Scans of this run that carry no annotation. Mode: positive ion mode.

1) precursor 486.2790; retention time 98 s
126.0544;0.55
127.0908;0.47
155.0744;1.00
215.1178;0.45
231.1579;0.46
251.0644;0.20
251.0928;0.16
252.1279;0.51
319.8445;0.33
361.1939;0.37
384.1901;0.36
409.2309;0.45
412.0330;0.37
415.8419;0.58
419.8152;0.50
458.7777;0.66
460.7144;0.36
463.0233;0.25
463.1518;0.22
463.7514;0.61

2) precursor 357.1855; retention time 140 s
110.0639;0.65
130.0824;0.51
147.1099;0.66
156.0324;0.15
157.0530;0.24
196.0611;0.48
210.1309;0.14
212.0890;0.66
224.9298;0.55
226.1070;0.49
226.8406;0.37
235.1009;0.56
244.1272;0.36
244.8676;0.42
246.1645;0.31
250.9258;0.15
255.1126;1.00
270.8263;0.42
292.1046;0.45
301.0676;0.65
313.1304;0.49
339.2151;0.30

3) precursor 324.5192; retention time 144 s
121.0040;0.47
127.0774;0.40
129.0935;0.67
129.1108;0.44
155.0789;0.85
157.0730;0.40
161.0897;0.53
184.1300;0.49
192.1059;0.48
210.1598;0.54
233.0433;0.54
244.1302;1.00
249.1138;0.41
252.1027;0.52
252.1311;0.43
268.1333;0.40
270.1228;0.44
276.1201;0.40
284.9840;0.60
298.1714;0.43
320.1080;0.51
320.1542;0.49

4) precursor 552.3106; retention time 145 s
49.9458;0.27
157.0956;0.51
158.0971;0.49
185.0876;0.27
244.1251;0.49
252.1284;0.43
366.2330;0.28
368.2117;0.33
405.7173;0.29
409.2274;0.25
429.2354;0.27
434.2291;0.25
435.1541;0.27
481.1962;0.27
492.3408;0.27
508.2940;0.26
519.2390;1.00
519.7396;0.83
520.2604;0.29
523.2949;0.30
527.7690;0.27
530.7350;0.29

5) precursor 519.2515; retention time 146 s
126.0523;0.76
127.0812;1.00
217.1127;0.61
243.1243;0.59
269.1298;0.61
287.2119;0.61
295.1354;0.84
295.1628;0.79
298.1337;0.80
303.1634;0.64
337.8498;0.73
401.1816;0.59
403.4882;0.85
465.5314;0.59
469.7434;0.66
475.8994;0.72
500.2703;0.69
507.2269;0.61
507.7334;0.64
512.8208;0.78
516.7261;0.62
517.7373;0.95

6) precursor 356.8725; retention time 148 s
63.0034;0.18
98.0506;0.18
120.0751;0.27
126.0499;0.18
127.0805;0.30
129.0971;0.53
130.0438;0.26
155.0758;0.31
161.0929;0.20
186.1200;0.27
195.1101;0.18
197.1378;0.22
244.1266;1.00
252.1285;0.30
283.1745;0.46
291.9277;0.18
308.0427;0.24
312.1759;0.51
313.1892;0.19
318.6855;0.22
349.1854;0.67
350.1887;0.21

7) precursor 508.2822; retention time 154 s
127.0797;0.93
155.0766;0.72
195.1060;0.55
197.0934;0.48
226.1173;0.71
243.1398;0.51
296.1789;0.49
335.1347;0.54
351.6876;0.85
357.1975;0.77
429.2313;0.63
444.2067;0.58
450.2739;0.52
459.1703;0.53
461.7372;1.00
471.5045;0.49
477.2612;0.61
480.4938;0.56
498.9893;0.49
499.7273;0.54
505.2806;0.49
505.7793;0.88

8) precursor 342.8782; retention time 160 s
59.0526;0.40
105.0624;0.46
110.0616;1.00
120.0740;0.73
129.0995;0.41
169.0578;0.45
183.1433;0.52
185.0897;0.43
234.1289;0.46
251.1466;0.42
255.1509;0.49
277.0334;0.47
277.6928;0.46
281.8391;0.46
288.1973;0.42
303.2084;0.47
310.1838;0.49
326.2383;0.42
326.6866;0.55
327.0833;0.54
335.7158;0.76
341.2237;0.43

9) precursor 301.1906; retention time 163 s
58.9888;0.31
107.0794;0.33
110.0682;0.85
120.0733;0.29
129.0968;1.00
130.0834;0.36
136.0723;0.33
141.0997;0.34
157.1315;0.29
159.0979;0.35
186.1183;0.45
188.0653;0.38
188.1323;0.34
189.0913;0.29
212.1243;0.34
216.1332;0.29
218.1532;0.29
241.1348;0.49
253.1647;0.73
264.1545;0.29
280.1235;0.33
299.0950;0.29

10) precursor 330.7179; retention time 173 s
117.9874;0.42
120.0767;0.65
130.1006;0.40
136.0748;0.39
143.0980;0.44
173.1226;0.38
186.1495;0.42
193.1027;0.42
216.0936;0.44
229.1267;0.42
229.1568;0.39
232.1378;0.45
234.1725;0.37
251.1338;0.49
257.1335;0.65
263.1334;0.65
269.0938;0.46
269.1166;0.41
281.0913;0.39
285.1251;0.41
285.1989;1.00
304.0264;0.44

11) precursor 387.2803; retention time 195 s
120.0718;0.09
130.0802;0.07
154.1543;0.08
160.0694;0.07
175.1126;0.07
177.0928;0.08
178.1161;0.41
182.1644;0.09
196.1326;0.08
197.1211;0.07
204.2090;0.08
205.1277;1.00
206.1294;0.12
207.0878;0.09
212.0677;0.07
238.1154;0.08
273.1559;0.08
279.0968;0.08
288.1364;0.09
331.1690;0.09
339.6623;0.08
342.6719;0.08

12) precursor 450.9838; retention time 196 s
118.0804;0.56
129.0939;0.81
136.0685;0.66
155.0721;0.46
171.1049;0.35
173.1200;0.36
199.1746;1.00
217.1243;0.45
227.1703;0.44
228.1700;0.75
229.1327;0.38
240.1312;0.46
260.1917;0.89
327.6627;0.58
334.1590;0.37
343.6818;0.37
374.2027;0.35
389.2310;0.46
396.2078;0.36
396.2672;0.36
412.2027;0.36
438.2887;0.44

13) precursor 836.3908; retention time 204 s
187.1033;0.19
229.1482;0.24
250.1194;0.22
274.0941;0.19
295.1487;0.28
316.1820;1.00
317.1794;0.29
403.2144;0.32
404.2233;0.29
582.2454;0.29
640.1276;0.18
657.3563;0.19
686.7009;0.20
773.3917;0.21
777.5912;0.20
790.3892;0.21
796.3589;0.19
827.3444;0.21
829.3771;0.19
833.3857;0.22
834.3835;0.42
836.3947;0.23

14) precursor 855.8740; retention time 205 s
317.1883;0.63
323.1619;0.51
425.1883;0.50
459.2292;0.89
471.2272;0.50
515.2694;0.57
626.2753;0.50
626.8679;0.62
628.3433;0.48
635.2393;0.56
654.3604;0.46
714.8978;0.54
731.1335;0.84
737.3385;0.45
762.6788;0.68
766.5186;0.61
773.7237;0.49
786.9060;0.63
806.4250;0.52
829.1708;0.57
853.4938;1.00
855.8727;0.54

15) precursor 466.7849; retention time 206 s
86.0358;0.44
111.9168;0.50
155.0893;0.43
159.1067;0.44
201.1182;0.95
231.1652;0.52
233.1494;0.49
235.1011;1.00
242.1633;0.47
249.0979;0.46
260.1997;0.73
274.2749;0.51
310.3025;0.53
321.7044;0.54
332.0346;0.44
375.2572;0.87
426.1777;0.44
427.7070;0.51
430.1710;0.46
449.5305;0.47
457.6745;0.44
463.7597;0.45

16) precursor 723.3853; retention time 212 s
98.0475;0.31
114.0867;0.29
155.0769;0.39
169.0524;0.30
185.1598;0.76
213.1532;1.00
214.1586;0.30
217.1476;0.35
229.1475;0.29
230.1274;0.29
249.1261;0.29
327.2196;0.30
387.6879;0.40
537.2809;0.29
582.7136;0.36
588.3559;0.30
593.2352;0.33
608.3068;0.36
652.6923;0.37
659.1174;0.36
717.6986;0.36
721.8353;0.40

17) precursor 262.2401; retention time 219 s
102.0818;0.38
133.0974;0.35
146.0309;0.36
154.0777;0.39
157.8645;0.20
174.1845;0.48
174.2029;0.15
200.1951;1.00
201.2011;0.53

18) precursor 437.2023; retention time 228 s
104.0471;0.51
125.0156;0.48
136.0695;1.00
144.1232;0.57
173.0702;0.50
193.1883;0.54
213.0364;0.52
215.1353;0.57
216.1345;0.60
252.1437;0.56
281.1512;0.55
289.1266;0.51
314.9778;0.50
334.6574;0.73
346.8907;0.49
354.1578;0.48
355.2856;0.47
357.2146;0.49
387.2496;0.57
410.2701;0.56
412.6834;0.58
413.1726;0.50

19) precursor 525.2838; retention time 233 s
121.0807;0.88
148.0721;0.83
157.1304;1.00
185.1222;0.74
200.1806;0.86
201.1360;0.74
233.1606;0.88
244.1328;0.85
253.1147;0.78
263.1309;0.75
265.1387;0.78
269.1494;0.85
299.8987;0.86
314.2194;0.89
333.1272;0.83
346.8799;0.76
395.6657;0.88
425.6815;0.75
460.8216;0.89
478.1722;0.89
481.7562;0.97
494.5727;0.78

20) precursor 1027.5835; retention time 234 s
158.9613;0.88
168.1021;1.00
313.1552;0.71
373.1684;0.76
378.0847;0.74
392.1908;0.74
393.2080;0.84
463.2207;0.59
475.2271;0.66
532.3265;0.66
571.3024;0.66
579.2475;0.60
618.4048;0.67
750.9783;0.60
812.2335;0.95
830.5650;0.76
837.9376;0.88
859.3992;0.60
890.0722;0.60
1023.6029;1.00
1024.5198;0.83
1025.6663;0.60

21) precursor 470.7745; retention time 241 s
116.0655;0.50
135.1714;0.50
147.1077;0.47
173.1241;0.46
174.1278;0.50
197.1238;0.48
200.1329;1.00
225.1220;0.53
254.1596;0.76
256.1595;0.63
259.1443;0.84
263.1389;0.45
312.1629;0.60
337.6783;0.64
352.2626;0.51
353.1145;0.61
371.0540;0.47
379.2407;0.46
380.2272;0.50
400.1227;0.50
410.6577;0.50
436.6622;0.71

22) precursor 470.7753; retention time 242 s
96.1108;0.68
116.0676;0.64
181.0920;0.88
187.1471;0.73
197.1210;0.69
202.1219;0.73
211.1359;0.62
212.0968;0.89
225.1239;0.84
243.1305;0.61
284.1518;0.69
294.1382;0.68
313.1552;0.65
315.1829;0.74
345.2254;0.68
346.1539;0.74
403.8440;0.78
421.2026;0.62
429.1859;0.72
433.2097;0.62
466.8287;1.00
468.1751;0.72

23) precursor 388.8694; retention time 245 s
145.9034;0.50
155.0745;0.53
197.1210;0.77
205.1283;1.00
225.1237;0.52
259.1290;0.62
269.1263;0.50
279.8084;0.50
287.1498;0.56
291.1260;0.52
291.7917;0.51
298.1472;0.55
329.6623;0.71
330.8466;0.53
332.6767;0.51
344.6690;0.61
349.8315;0.64
355.8363;0.53
362.6790;0.53
369.6673;0.50
371.1989;0.55
377.6704;0.50

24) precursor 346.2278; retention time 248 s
78.8739;0.08
102.0465;0.09
107.9575;0.07
116.0660;0.14
121.0565;0.09
132.0573;0.05
158.1113;0.12
174.0702;0.30
175.0784;0.08
190.8285;0.05
215.9152;0.10
229.0002;0.06
230.1346;1.00
231.1340;0.14
233.0736;0.07
243.0838;0.05
247.0549;0.07
286.1953;0.15
287.2032;0.07
288.2073;0.06
289.1538;0.06
302.1353;0.05

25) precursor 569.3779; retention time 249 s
133.1110;0.38
159.0665;0.36
166.0804;0.36
201.1233;0.45
215.1323;0.36
228.1645;0.39
229.1499;1.00
305.1721;0.47
327.6734;0.47
339.1966;0.47
389.7553;0.42
399.2708;0.45
423.2094;0.39
437.1834;0.68
456.3093;0.42
480.2839;0.36
487.7906;0.41
491.8239;0.36
505.2568;0.37
509.2403;0.42
518.3180;0.37
566.3290;0.36

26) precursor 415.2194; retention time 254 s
107.0766;0.23
119.0783;1.00
120.0793;0.25
132.9161;0.17
133.0583;0.23
135.0764;0.22
165.1664;0.20
171.0582;0.20
189.1502;0.19
200.1974;0.19
211.0260;0.20
211.1503;0.17
217.1273;0.17
273.0705;0.14
277.0962;0.19
284.8733;0.15
300.0571;0.22
302.1388;0.15
333.8573;0.17
354.0381;0.16
354.8922;0.26
355.1246;0.16

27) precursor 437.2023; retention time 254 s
139.0759;0.82
165.9908;0.88
167.0769;0.67
177.1935;0.64
181.1160;0.54
182.9118;1.00
204.9062;0.63
211.1301;0.58
217.9666;0.57
242.0645;0.54
266.2764;0.61
279.1368;0.61
286.8950;0.66
286.9422;0.69
308.2245;0.64
312.1350;0.84
327.8970;0.91
339.1969;0.72
365.0916;0.78
380.2346;0.55
390.8916;0.61
417.0033;0.84

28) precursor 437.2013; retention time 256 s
120.0692;1.00
133.0836;0.61
155.0301;0.84
165.8345;0.56
169.1354;0.72
174.1242;0.79
181.0385;0.62
190.0845;0.56
201.1416;0.54
210.9683;0.65
247.1708;0.71
265.0589;0.53
267.1068;0.70
300.8952;0.51
303.1184;0.67
313.2256;0.51
315.1299;0.73
321.1662;0.75
332.6734;0.72
375.3969;0.53
388.3273;0.51
397.1194;0.53

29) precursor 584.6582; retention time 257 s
120.0735;0.49
134.0840;0.44
187.1043;1.00
197.1213;0.50
215.0975;0.39
333.1671;0.50
349.9733;0.42
368.9871;0.52
388.8882;0.65
394.2265;0.48
426.3631;0.41
427.2303;0.56
437.1982;0.68
438.1960;0.62
472.0186;0.40
500.4080;0.42
505.7986;0.40
506.9313;0.40
536.9958;0.38
555.8535;0.50
569.3211;0.40
578.7400;0.41

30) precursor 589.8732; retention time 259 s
118.0782;0.31
132.0961;0.31
174.0794;0.32
199.1740;0.29
200.1351;0.28
212.1003;0.28
217.1232;0.29
231.1684;0.31
279.2197;0.28
290.1729;0.29
313.2181;0.43
341.2180;1.00
361.2052;0.28
364.1492;0.36
370.9269;0.30
397.2420;0.29
438.1942;0.33
440.2743;0.62
491.7005;0.29
509.2646;0.41
525.6044;0.31
586.2927;0.29

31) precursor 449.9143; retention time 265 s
101.0650;0.31
104.0431;1.00
118.0783;0.31
124.0475;0.30
135.0716;0.32
171.0658;0.29
175.9006;0.33
177.1112;0.30
213.1612;0.35
215.9209;0.38
331.6577;0.37
359.2000;0.33
365.1786;0.33
366.2020;0.31
369.9197;0.30
407.6828;0.30
413.1967;0.30
432.9484;0.30
434.5146;0.29
436.7362;0.32
438.7259;0.60
448.3459;0.33

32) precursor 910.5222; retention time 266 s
169.1275;0.40
204.0808;0.23
229.0571;0.19
229.1543;0.54
230.1531;0.29
282.2195;0.17
355.2590;0.18
373.1400;0.29
374.1483;0.19
381.1579;0.17
425.2775;0.71
462.1756;0.18
486.2254;1.00
487.2426;0.26
564.8854;0.19
579.2624;0.22
620.8252;0.21
654.3558;0.22
682.3538;0.53
683.3545;0.48
684.3536;0.23
691.4427;0.18

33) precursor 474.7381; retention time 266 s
150.0320;0.52
158.9560;0.50
230.1514;0.61
253.0826;0.48
261.1632;0.53
265.9629;0.42
298.1672;0.55
300.1359;0.59
326.9928;0.50
328.3685;0.46
346.1977;0.57
346.6532;0.93
347.1423;0.51
384.1624;0.54
392.8483;0.44
395.3603;0.53
404.6873;0.56
409.6774;0.54
410.8380;0.74
418.1826;1.00
418.6799;0.60
419.1779;0.55

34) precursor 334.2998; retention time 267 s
132.0952;0.56
134.9952;0.13
146.1111;0.14
157.0079;0.16
180.9765;0.12
188.9064;0.12
195.9048;0.14
198.1753;0.13
210.2157;0.17
211.2164;0.15
215.1087;0.20
227.2149;0.17
228.2229;0.32
229.2347;0.15
230.2298;0.18
232.8425;0.12
245.1070;0.12
250.9411;0.17
254.2422;0.13
272.2540;1.00
273.2903;0.19
274.8548;0.15

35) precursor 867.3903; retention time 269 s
107.9594;0.21
136.0700;0.12
217.1299;0.13
226.9422;0.13
273.1161;0.10
393.1678;0.13
410.0157;0.13
414.8481;0.10
427.2254;0.11
437.1851;0.11
438.2007;0.11
443.2210;0.10
453.1625;1.00
454.1741;0.36
455.1603;0.18
525.2982;0.11
650.9294;0.10
692.8821;0.14
717.7996;0.11
765.3951;0.12
813.1903;0.12
863.9585;0.11

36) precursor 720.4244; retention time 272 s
120.0755;0.21
184.0731;0.16
245.1788;0.15
293.1560;0.13
338.1530;0.21
359.2075;0.14
371.9236;0.19
409.1583;0.18
437.1902;1.00
438.1925;0.14
447.9163;0.15
477.2800;0.16
482.8422;0.14
497.2701;0.14
549.7911;0.14
586.4031;0.16
601.3698;0.16
631.3941;0.15
635.3747;0.17
639.6596;0.15
660.6761;0.14
688.9812;0.14

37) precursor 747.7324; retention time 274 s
85.8919;0.42
120.0759;0.29
172.0483;0.29
172.1161;0.53
184.0686;1.00
185.0733;0.29
187.1143;0.33
293.1323;0.38
300.1916;0.33
333.2430;0.36
335.2509;0.31
384.2147;0.29
387.2887;0.35
395.1826;0.33
401.2610;0.31
437.1907;0.73
438.1969;0.33
625.1411;0.35
642.7986;0.38
644.7421;0.31
658.3314;0.30
678.9759;0.31

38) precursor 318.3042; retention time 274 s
60.9591;0.16
102.0891;0.38
132.0915;0.16
145.0203;0.17
146.1139;0.21
152.0542;0.17
176.9550;0.16
185.8021;0.17
187.9916;0.16
191.2353;0.16
215.0914;0.20
216.9307;0.16
219.1046;0.17
235.9527;0.17
240.9264;0.20
256.2594;1.00
257.2611;0.58
274.8518;0.16
298.3018;0.16
300.2816;0.39
316.3281;0.16
318.3029;0.55

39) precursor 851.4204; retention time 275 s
125.0534;0.10
183.1027;0.09
186.0761;0.08
191.0648;0.09
199.1823;0.12
201.1188;0.08
215.1294;0.09
234.1713;0.10
260.2479;0.10
288.9135;0.09
360.7779;0.09
399.1872;0.08
407.8756;0.12
431.1000;0.10
437.1915;1.00
438.1987;0.14
438.2676;0.13
439.1944;0.08
455.2177;0.09
469.2773;0.08
719.8857;0.08
808.0045;0.13

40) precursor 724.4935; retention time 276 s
132.0779;0.26
151.0770;0.32
165.0999;0.24
166.0831;0.25
183.9815;0.22
184.0687;0.26
210.1655;0.22
213.1469;0.27
217.1302;0.40
244.1334;0.25
246.0833;0.21
271.1833;0.25
311.1620;0.25
316.1407;0.32
332.9636;0.24
333.1253;0.23
378.7036;0.33
400.0744;0.24
437.1912;1.00
438.1967;0.57
477.6587;0.26
695.0371;0.22

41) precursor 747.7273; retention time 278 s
184.0689;0.51
220.9430;0.27
221.1294;0.31
229.0661;0.30
233.1827;0.26
246.0849;0.84
247.0827;0.28
258.1082;0.26
298.0851;0.27
372.2267;0.31
437.1908;1.00
454.1568;0.30
462.1730;0.27
494.8063;0.33
523.2892;0.33
579.2582;0.54
615.3400;0.33
665.6970;0.32
703.3788;0.41
704.3701;0.33
733.8472;0.33
742.0350;0.41

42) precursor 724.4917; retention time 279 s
184.0665;0.22
201.1159;0.30
204.0723;0.15
213.1466;0.15
396.8848;0.13
397.2178;0.12
425.3195;0.14
437.1394;0.14
437.1897;1.00
438.1980;0.43
439.1901;0.17
440.2029;0.11
460.2322;0.13
472.1648;0.14
492.2384;0.18
501.1595;0.11
521.8066;0.14
545.7995;0.13
580.3242;0.13
594.8400;0.11
623.3212;0.11
683.2433;0.12

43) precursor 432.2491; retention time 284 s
103.0328;0.26
107.0794;0.52
119.0780;1.00
120.0930;0.28
135.0729;0.45
147.0592;0.29
158.9537;0.24
184.1299;0.22
188.0817;0.24
201.0766;0.32
213.9987;0.26
237.9741;0.24
254.0872;0.26
263.1350;0.25
286.1405;0.22
290.1730;0.29
325.2291;0.27
331.1364;0.26
333.1560;0.22
344.9480;0.30
399.0284;0.29
429.2804;0.22

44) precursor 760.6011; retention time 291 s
86.0634;0.09
124.9932;0.10
143.0717;0.10
184.0687;1.00
185.0678;0.18
199.0643;0.11
275.1684;0.12
281.1543;0.09
340.2975;0.11
346.7532;0.11
386.1615;0.10
413.1884;0.09
437.1978;0.16
439.2092;0.11
471.9530;0.11
474.8402;0.10
496.9018;0.12
508.8270;0.10
527.1649;0.09
570.6405;0.12
575.4894;0.10
745.9041;0.10

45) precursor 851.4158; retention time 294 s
215.1352;0.05
216.9132;0.04
225.1177;0.05
240.0995;0.04
306.8496;0.05
363.3484;0.04
379.2650;0.04
437.0981;0.05
437.1927;1.00
438.1951;0.15
438.7134;0.04
439.1909;0.12
475.2308;0.05
529.0855;0.04
547.2231;0.05
560.0730;0.07
570.2275;0.04
663.2050;0.04
663.9071;0.04
773.0656;0.04
807.9968;0.07
809.4565;0.06

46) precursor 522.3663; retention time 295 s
104.1000;0.17
109.0704;0.15
124.9971;0.24
127.0347;0.15
159.0816;0.15
160.1046;0.21
184.0671;1.00
236.9592;0.18
266.1059;0.18
267.1129;0.16
287.0902;0.25
301.1261;0.16
339.2848;0.17
362.1964;0.17
376.0328;0.20
384.0574;0.19
385.0327;0.18
437.1911;0.30
443.4894;0.19
459.2891;0.15
467.2152;0.18
478.9506;0.16

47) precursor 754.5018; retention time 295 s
128.9434;0.13
170.0576;0.12
202.1924;0.14
207.1278;0.13
229.1536;0.15
240.0903;0.15
279.1033;0.15
326.7592;0.13
340.2817;1.00
341.2798;0.22
343.2318;0.13
376.3415;0.13
393.1365;0.13
400.8545;0.14
423.0047;0.14
437.1927;0.52
474.8189;0.14
509.0293;0.14
514.2946;0.13
547.2138;0.19
625.2056;0.13
697.4746;0.19

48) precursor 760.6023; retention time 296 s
112.8661;0.08
171.1129;0.13
175.0258;0.09
179.0283;0.10
184.0672;1.00
184.1922;0.10
185.1601;0.08
199.1769;0.09
203.0961;0.07
215.1384;0.10
231.1066;0.08
245.1792;0.10
296.2576;0.09
340.2765;0.10
423.1689;0.09
436.2504;0.08
437.1898;0.17
515.2250;0.11
636.7706;0.10
682.5115;0.10
698.5403;0.10
756.5519;0.10

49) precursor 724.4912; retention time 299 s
110.0639;0.07
133.0813;0.05
186.1250;0.08
231.0158;0.07
239.1542;0.06
261.1282;0.07
309.1228;0.06
310.2642;0.09
335.1781;0.06
340.2859;0.07
412.1946;0.06
425.7551;0.06
437.1917;1.00
438.1925;0.27
439.2025;0.13
448.2578;0.08
453.1631;0.13
454.1677;0.10
514.3040;0.06
598.7533;0.05
629.9408;0.06
642.2794;0.06

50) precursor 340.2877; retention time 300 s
105.9350;0.27
131.0851;0.27
141.1295;0.21
162.9977;0.36
174.8942;0.22
183.1676;0.28
187.0573;0.10
190.0406;0.31
204.0670;0.16
224.1935;0.19
240.2275;1.00
241.2325;0.20
242.0769;0.12
246.8893;0.38
250.9984;0.31
264.8969;0.27
269.1167;0.31
288.8935;0.29

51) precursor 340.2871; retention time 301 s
95.0759;0.29
113.0944;0.46
133.9318;0.54
161.9223;0.61
177.1219;0.43
183.1684;0.65
201.0710;0.61
207.1021;0.48
207.1250;0.14
221.1858;0.49
224.9835;0.64
240.2292;1.00
244.1583;0.62
274.2091;0.30
296.2574;0.56
298.7247;0.76

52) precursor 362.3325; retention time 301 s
80.0533;0.06
102.0836;0.15
102.1059;0.06
132.0928;0.16
146.1143;0.11
194.1352;0.10
212.2324;0.11
213.2301;0.06
225.1178;0.06
238.2458;0.08
240.2611;0.06
256.2101;0.06
256.2594;1.00
257.2644;0.19
257.8560;0.07
275.8622;0.06
277.1657;0.07
300.2856;0.78
301.2884;0.19
342.2411;0.05
344.3070;0.09
345.3132;0.05

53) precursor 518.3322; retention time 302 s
104.1016;0.47
146.9825;0.15
148.0284;0.19
154.1987;0.18
163.0103;0.17
168.0658;0.21
184.0673;1.00
201.0089;0.18
225.1596;0.16
240.0935;0.15
251.1464;0.17
258.1116;0.19
259.8630;0.17
313.2717;0.16
337.0127;0.16
382.0717;0.17
399.8674;0.19
442.4972;0.19
451.5028;0.18
459.2550;0.28
460.2520;0.24
501.3115;0.16

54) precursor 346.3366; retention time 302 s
96.1049;0.14
102.0828;0.36
124.9845;0.20
137.8748;0.32
188.9997;0.27
209.0680;0.25
226.2057;0.31
233.9857;0.25
235.0734;0.28
239.1295;0.29
241.2324;0.26
248.1005;0.21
262.1612;0.29
264.1687;0.23
284.2853;1.00
286.2886;0.34
294.1654;0.32
328.3185;0.39
329.3286;0.15

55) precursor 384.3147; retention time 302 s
140.1125;0.91
142.9909;0.77
150.9743;0.58
154.9358;0.65
188.0872;0.67
203.8338;0.58
218.8044;0.86
234.9118;0.77
238.9019;0.88
245.0450;1.00
253.9223;0.68
254.1570;0.76
277.9877;0.39
285.2157;0.58
305.1374;0.68
314.1980;0.80
314.7519;0.55
322.9011;0.83
323.0119;0.45
359.9661;0.82
382.1377;0.83
382.4100;0.86

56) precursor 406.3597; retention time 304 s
115.0644;0.09
146.1125;0.13
190.1401;0.12
193.9302;0.13
203.0251;0.11
238.2505;0.13
256.2572;0.18
257.1632;0.12
257.2621;0.09
264.2658;0.09
279.9516;0.08
300.2857;1.00
301.2907;0.25
321.2123;0.11
328.8450;0.10
339.2191;0.09
344.3086;0.58
345.3103;0.13
355.8710;0.08
358.1829;0.08
363.2235;0.09
376.1487;0.08

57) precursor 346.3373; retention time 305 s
80.0676;0.25
102.0828;0.42
110.0618;0.27
112.0663;0.34
118.0652;0.35
135.0024;0.36
151.1064;0.45
157.0829;0.40
184.1758;0.50
193.0777;0.41
208.9012;0.41
216.0088;0.40
227.0204;0.24
227.0504;0.27
237.0665;0.44
247.0768;0.51
268.1090;0.33
284.2888;1.00
285.2595;0.33
318.3838;0.46
331.0350;0.39
344.2057;0.45

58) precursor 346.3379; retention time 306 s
99.0727;0.23
102.0803;0.09
129.0496;0.22
154.0775;0.02
184.9974;0.16
220.9283;0.11
227.1011;0.17
234.9909;0.25
240.2628;0.15
241.2353;0.19
253.2631;0.12
256.2513;0.16
284.2880;1.00
285.2923;0.25
286.1436;0.27
286.2984;0.18
287.1541;0.20
288.0381;0.12
332.2811;0.26
344.3124;0.32

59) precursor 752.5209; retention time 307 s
87.8875;0.16
184.0610;0.16
253.0794;0.18
261.0957;0.16
310.1692;0.17
337.1073;0.16
338.1089;0.20
372.2266;0.17
382.2384;0.15
407.1525;0.16
409.1581;0.17
422.2437;0.18
437.1889;1.00
438.1940;0.59
439.1865;0.16
453.1525;0.15
469.3330;0.19
538.8082;0.16
559.3430;0.17
574.8685;0.15
698.6547;0.21
703.2531;0.19

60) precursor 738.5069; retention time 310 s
174.0560;0.16
184.0682;0.29
274.1601;0.20
283.1602;0.13
339.0689;0.19
345.1370;0.16
408.7488;0.15
412.9791;0.16
415.7492;0.14
437.1945;1.00
437.2644;0.13
437.8229;0.14
437.9061;0.13
438.1974;0.56
455.3204;0.14
475.5700;0.18
521.3308;0.19
525.2357;0.14
537.5910;0.15
557.2103;0.13
645.2584;0.15
677.8887;0.15

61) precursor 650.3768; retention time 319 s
118.0804;0.13
225.1328;0.14
233.1071;0.10
324.2827;0.10
333.1379;0.14
340.2823;0.13
344.8594;0.12
372.7071;0.13
373.6910;0.13
403.1924;0.18
413.2415;0.15
425.4678;0.12
437.1903;1.00
438.2003;0.19
439.2039;0.17
475.1748;0.13
518.3164;0.10
599.2403;0.12
602.2587;0.23
606.2495;0.11
636.1178;0.10
642.7132;0.14

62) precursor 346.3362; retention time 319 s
89.0741;0.14
102.0851;0.21
117.0513;0.11
128.9819;0.13
144.9629;0.07
146.1126;0.08
173.1252;0.11
184.0652;0.11
200.1326;0.08
240.2693;0.11
243.0249;0.11
251.7774;0.08
258.2730;0.09
264.1706;0.11
266.2813;0.12
279.6954;0.08
284.2896;1.00
285.2922;0.39
286.2920;0.24
312.2966;0.13
328.3176;0.09
344.3719;0.07

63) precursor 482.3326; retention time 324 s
119.0792;0.24
124.1141;0.24
125.9942;0.34
147.9897;0.29
148.0720;0.25
181.1509;0.24
184.0671;1.00
226.0204;0.27
261.0512;0.35
286.1520;0.29
310.3161;0.30
313.2711;0.33
319.6668;0.24
321.2054;0.26
339.2805;0.24
341.3018;0.59
383.1616;0.23
422.8293;0.26
453.1576;0.31
459.2128;0.28
460.0958;0.24
480.3465;0.31

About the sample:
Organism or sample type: Homo sapiens
Mass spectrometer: maXis
Study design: Longitudinal sputum samples from cystic fibrosis patients were analysed by LC-MS/MS to see how pulmonary exacerbations change the sputum metabolome. Samples come from several patients across clinical states (exacerbation, treatment, post-treatment, stable).
Clinical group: cystic fibrosis
Extract: ethyl acetate then methanol
Material: sputum
Study: Old Sputum Longitudinal
Repository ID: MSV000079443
